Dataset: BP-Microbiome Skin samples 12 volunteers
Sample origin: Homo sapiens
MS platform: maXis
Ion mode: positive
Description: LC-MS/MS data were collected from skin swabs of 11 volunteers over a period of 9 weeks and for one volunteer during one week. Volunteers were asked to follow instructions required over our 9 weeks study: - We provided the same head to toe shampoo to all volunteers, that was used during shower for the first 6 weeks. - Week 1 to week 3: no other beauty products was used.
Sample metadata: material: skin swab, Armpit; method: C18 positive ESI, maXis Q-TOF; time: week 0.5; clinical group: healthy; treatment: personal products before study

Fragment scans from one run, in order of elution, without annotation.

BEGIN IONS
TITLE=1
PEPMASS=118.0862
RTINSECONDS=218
96.891 212
118.087 999
END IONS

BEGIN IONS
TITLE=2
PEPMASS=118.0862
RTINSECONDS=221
116.974 178
118.085 999
118.443 95
118.526 98
END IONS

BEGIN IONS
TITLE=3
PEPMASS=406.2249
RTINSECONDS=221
101.060 802
116.012 666
123.082 641
133.086 826
158.045 666
185.129 999
186.119 604
189.162 715
199.075 592
217.082 604
221.140 715
232.174 678
233.044 617
259.118 641
312.170 913
373.075 814
387.202 592
388.208 629
END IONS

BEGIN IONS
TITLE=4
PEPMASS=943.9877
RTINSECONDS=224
104.104 469
183.118 439
329.156 492
330.130 454
356.799 401
435.002 409
487.214 416
494.110 409
528.063 379
538.157 394
562.310 386
615.163 401
769.021 447
809.282 484
834.552 560
894.193 477
923.033 394
943.994 999
END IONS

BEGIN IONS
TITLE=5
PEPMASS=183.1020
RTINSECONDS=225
90.948 403
95.051 386
95.086 999
97.968 447
109.100 701
113.062 990
113.962 464
119.082 456
123.080 552
129.039 535
131.969 394
137.093 438
154.067 552
159.968 464
165.090 894
166.100 430
167.001 394
177.975 648
END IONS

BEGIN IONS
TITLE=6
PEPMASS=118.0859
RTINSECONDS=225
116.967 422
118.086 999
END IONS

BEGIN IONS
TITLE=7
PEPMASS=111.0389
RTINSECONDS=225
74.974 483
96.010 900
98.137 252
99.014 999
106.034 790
108.959 724
END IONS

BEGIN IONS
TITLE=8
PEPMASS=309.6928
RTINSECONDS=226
76.023 228
83.049 170
83.085 219
85.027 679
85.038 237
95.087 191
101.054 197
109.978 166
116.017 268
144.010 688
161.137 234
162.025 829
162.112 173
171.131 182
175.112 163
179.049 999
235.174 219
258.176 213
END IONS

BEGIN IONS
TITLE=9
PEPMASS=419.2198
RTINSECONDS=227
95.083 225
124.081 250
129.098 250
140.887 229
141.090 270
162.021 999
167.069 266
179.050 975
181.052 459
223.099 229
230.216 311
247.102 262
260.897 242
265.101 237
278.021 246
330.087 274
341.066 332
419.218 720
END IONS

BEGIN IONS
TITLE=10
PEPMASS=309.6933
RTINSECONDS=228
76.020 126
83.084 333
85.027 158
101.096 87
106.077 105
111.961 98
114.993 86
116.015 124
144.100 191
162.022 481
163.023 113
179.049 999
180.053 138
181.044 145
245.155 95
252.129 116
272.218 108
300.685 150
END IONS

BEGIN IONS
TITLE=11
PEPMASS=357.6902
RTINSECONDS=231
104.107 499
116.014 165
125.001 126
135.116 130
144.006 130
162.021 707
167.146 184
179.048 773
184.073 999
186.080 159
253.185 133
258.110 168
259.213 138
268.158 157
305.161 196
348.170 135
348.681 236
354.159 175
END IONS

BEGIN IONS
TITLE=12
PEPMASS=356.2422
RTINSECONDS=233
76.023 62
101.094 125
104.106 485
106.099 40
109.098 74
116.017 104
133.102 49
137.094 45
137.129 62
144.012 129
162.022 628
179.049 999
180.049 159
184.074 962
219.126 40
258.112 133
259.109 41
356.243 98
END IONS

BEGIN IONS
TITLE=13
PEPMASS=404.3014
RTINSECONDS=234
84.911 32
85.033 80
107.085 30
110.099 28
145.047 29
162.023 33
189.164 37
191.183 55
204.116 36
213.103 30
232.135 29
266.213 34
314.701 30
316.268 31
369.100 34
369.180 36
395.955 36
404.303 999
END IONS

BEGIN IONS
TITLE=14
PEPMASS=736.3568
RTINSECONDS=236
104.107 661
184.074 351
205.026 466
206.143 621
229.080 351
239.956 412
251.007 385
301.097 466
397.138 439
425.042 385
553.297 439
610.399 398
677.286 851
678.292 513
690.080 351
715.375 391
720.232 432
736.362 999
END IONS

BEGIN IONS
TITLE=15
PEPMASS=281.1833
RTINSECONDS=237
83.084 876
85.027 691
101.096 273
104.999 392
122.027 999
123.034 317
133.109 422
150.117 251
153.077 304
153.148 273
161.129 242
171.121 233
177.128 238
185.078 216
210.113 343
227.128 290
270.171 207
273.183 343
END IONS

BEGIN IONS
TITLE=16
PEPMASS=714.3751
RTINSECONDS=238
104.107 419
177.033 102
184.074 463
199.041 85
229.146 91
252.164 96
253.181 137
337.102 85
338.117 90
354.303 102
396.121 87
433.188 82
433.242 117
442.075 83
499.924 87
552.281 85
647.042 100
714.374 999
END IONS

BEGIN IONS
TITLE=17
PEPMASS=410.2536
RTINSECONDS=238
85.026 72
97.069 69
105.066 75
107.082 110
144.101 78
147.080 170
161.137 78
171.119 117
209.151 73
213.130 104
231.138 136
257.084 81
276.207 86
291.190 69
333.166 74
362.193 74
386.432 72
410.253 999
END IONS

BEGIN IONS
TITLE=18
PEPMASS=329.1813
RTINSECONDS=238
99.081 696
105.029 759
147.071 847
162.019 544
162.135 519
184.072 999
191.098 658
200.165 645
207.046 531
207.106 847
209.114 734
245.105 784
269.179 860
271.149 531
281.172 519
296.195 645
311.181 658
327.204 645
END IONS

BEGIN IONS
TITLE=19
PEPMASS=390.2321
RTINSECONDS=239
109.100 432
122.029 621
123.047 439
124.017 378
133.102 574
140.069 452
149.027 844
151.110 999
161.134 391
162.019 466
169.123 580
203.172 466
233.191 459
344.220 412
346.877 385
370.205 472
372.231 452
390.236 661
END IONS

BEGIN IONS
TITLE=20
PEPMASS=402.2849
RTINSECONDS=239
125.047 181
135.114 210
144.102 217
162.115 203
181.162 170
199.968 232
205.154 181
217.106 170
223.159 181
245.137 280
257.135 195
365.200 195
365.234 247
367.212 177
381.361 295
383.246 188
388.224 177
402.287 999
END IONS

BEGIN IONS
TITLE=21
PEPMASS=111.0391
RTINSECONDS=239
86.999 851
88.022 999
107.021 770
END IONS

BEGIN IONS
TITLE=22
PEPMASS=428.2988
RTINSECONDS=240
111.079 301
126.105 376
132.115 398
162.024 242
177.112 285
197.103 263
211.094 236
213.167 333
249.177 236
253.140 419
260.933 274
291.177 398
310.220 242
319.231 242
348.671 338
368.249 226
369.215 317
428.295 999
END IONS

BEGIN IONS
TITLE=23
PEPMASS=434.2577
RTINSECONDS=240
85.884 301
95.089 361
122.026 564
133.097 384
135.114 324
136.119 301
145.104 319
155.098 301
185.022 287
211.147 365
213.149 416
240.104 333
277.220 559
283.241 347
368.222 287
416.227 328
432.240 301
434.255 999
END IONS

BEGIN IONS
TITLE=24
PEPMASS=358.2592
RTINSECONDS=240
104.108 567
116.015 629
121.066 765
133.104 827
135.119 629
144.102 678
162.021 604
165.093 592
179.143 999
184.066 752
253.159 789
259.118 580
283.193 654
307.188 617
317.914 567
341.140 789
348.679 641
356.240 777
END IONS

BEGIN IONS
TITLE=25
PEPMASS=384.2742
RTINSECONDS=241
85.026 65
100.047 66
111.134 69
131.089 69
135.112 76
144.102 72
176.151 75
177.189 65
187.142 80
200.100 67
206.163 62
307.187 105
329.163 65
333.676 76
351.211 76
369.238 68
382.332 74
384.277 999
END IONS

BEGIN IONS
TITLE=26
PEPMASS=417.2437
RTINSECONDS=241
95.084 517
99.042 517
99.079 517
121.101 562
145.057 517
162.022 544
193.085 544
193.154 615
203.174 580
213.045 535
239.201 544
287.198 544
314.210 651
317.018 517
323.218 562
372.699 526
399.215 811
401.217 999
END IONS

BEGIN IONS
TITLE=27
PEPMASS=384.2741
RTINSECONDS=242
90.872 127
135.114 122
159.112 154
164.149 109
167.101 116
172.113 134
175.139 120
184.079 107
187.156 145
195.104 116
205.117 113
303.184 142
307.185 118
311.164 142
311.201 120
351.214 176
367.258 109
384.272 999
END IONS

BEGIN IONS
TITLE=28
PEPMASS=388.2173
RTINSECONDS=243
93.069 431
97.996 217
105.072 224
107.048 217
109.069 217
109.103 880
122.028 848
133.103 725
151.112 985
163.114 235
169.122 999
169.187 242
170.129 210
244.281 228
250.193 238
251.198 238
386.272 231
388.219 477
END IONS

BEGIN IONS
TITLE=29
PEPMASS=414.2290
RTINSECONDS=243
97.956 561
107.085 415
109.098 446
119.088 500
121.099 661
122.026 415
147.079 423
177.134 446
187.147 438
255.074 500
255.178 592
267.125 492
275.208 999
275.250 653
276.203 415
279.206 446
344.349 438
412.219 684
END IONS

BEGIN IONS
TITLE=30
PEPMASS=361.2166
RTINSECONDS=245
95.084 217
97.065 195
109.100 183
144.010 261
151.103 186
154.075 211
162.021 999
163.022 189
163.074 320
183.174 220
215.144 295
230.110 208
234.163 183
281.156 236
321.110 183
344.196 320
346.201 186
361.215 813
END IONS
